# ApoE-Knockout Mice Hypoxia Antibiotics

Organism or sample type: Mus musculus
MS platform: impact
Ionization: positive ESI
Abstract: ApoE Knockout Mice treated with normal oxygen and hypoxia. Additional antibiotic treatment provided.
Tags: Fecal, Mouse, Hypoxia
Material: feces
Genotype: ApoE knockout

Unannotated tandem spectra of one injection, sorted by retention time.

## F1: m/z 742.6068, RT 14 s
- 126.0546: 29%
- 138.0537: 48%
- 163.0577: 14%
- 168.0647: 32%
- 186.0759: 55%
- 204.0863: 100%
- 261.1169: 14%
- 274.0936: 15%
- 292.1016: 13%
- 366.1392: 35%

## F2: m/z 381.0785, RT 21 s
- 158.9285: 30%
- 176.0238: 24%
- 186.9231: 33%
- 194.9482: 29%
- 214.9166: 88%
- 222.9438: 39%
- 232.9285: 56%
- 250.9369: 100%
- 262.0187: 28%
- 268.9476: 32%

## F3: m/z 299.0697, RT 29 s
- 166.0697: 25%
- 177.0502: 27%
- 195.0602: 56%
- 211.1057: 25%
- 213.0712: 99%
- 224.0844: 24%
- 231.0803: 100%
- 232.0794: 29%
- 232.1176: 31%
- 237.0711: 24%

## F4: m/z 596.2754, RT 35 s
- 112.0866: 12%
- 204.0817: 22%
- 211.1080: 14%
- 314.1769: 12%
- 365.0858: 10%
- 376.1685: 10%
- 380.2020: 25%
- 519.2152: 10%
- 578.2672: 13%
- 596.2781: 100%

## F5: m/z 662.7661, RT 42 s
- 126.0544: 20%
- 167.0326: 32%
- 186.0743: 21%
- 189.1221: 35%
- 197.0443: 32%
- 204.0864: 38%
- 270.1451: 16%
- 274.0915: 100%
- 292.1005: 23%
- 377.2025: 17%

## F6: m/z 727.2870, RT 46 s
- 167.0337: 30%
- 197.0437: 29%
- 204.0863: 21%
- 256.0799: 18%
- 274.0919: 100%
- 292.1018: 26%
- 300.1179: 27%
- 399.1868: 16%
- 417.1958: 16%
- 506.2432: 29%

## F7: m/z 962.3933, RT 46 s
- 126.0534: 22%
- 138.0559: 21%
- 186.0751: 39%
- 189.0867: 32%
- 204.0861: 100%
- 274.0912: 77%
- 292.1021: 38%
- 306.1628: 27%
- 366.1370: 40%
- 495.1803: 21%

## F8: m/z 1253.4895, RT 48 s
- 186.0756: 34%
- 189.0871: 23%
- 204.0863: 100%
- 274.0925: 72%
- 292.1014: 55%
- 306.1650: 41%
- 495.1817: 49%
- 509.2454: 17%
- 800.3386: 22%
- 1253.4856: 16%

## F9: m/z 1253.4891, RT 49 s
- 186.0761: 35%
- 204.0865: 100%
- 274.0915: 88%
- 292.1021: 51%
- 306.1659: 39%
- 366.1374: 26%
- 495.1816: 51%
- 496.1837: 21%
- 509.2428: 25%
- 800.3373: 25%

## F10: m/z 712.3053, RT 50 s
- 167.0333: 40%
- 179.0328: 22%
- 197.0440: 31%
- 204.0855: 22%
- 274.0916: 100%
- 275.0961: 23%
- 292.1020: 39%
- 476.2822: 46%
- 679.3583: 74%
- 680.3670: 28%

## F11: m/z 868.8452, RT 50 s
- 186.0745: 29%
- 204.0869: 31%
- 217.1160: 26%
- 256.0816: 25%
- 274.0915: 100%
- 275.0963: 25%
- 292.1010: 31%
- 555.2394: 30%
- 573.2505: 26%
- 789.3594: 32%

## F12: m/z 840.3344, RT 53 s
- 167.0322: 31%
- 197.0438: 20%
- 204.0857: 32%
- 217.1169: 20%
- 274.0912: 100%
- 275.0976: 18%
- 292.1024: 25%
- 498.2171: 13%
- 516.2242: 13%
- 732.3409: 30%
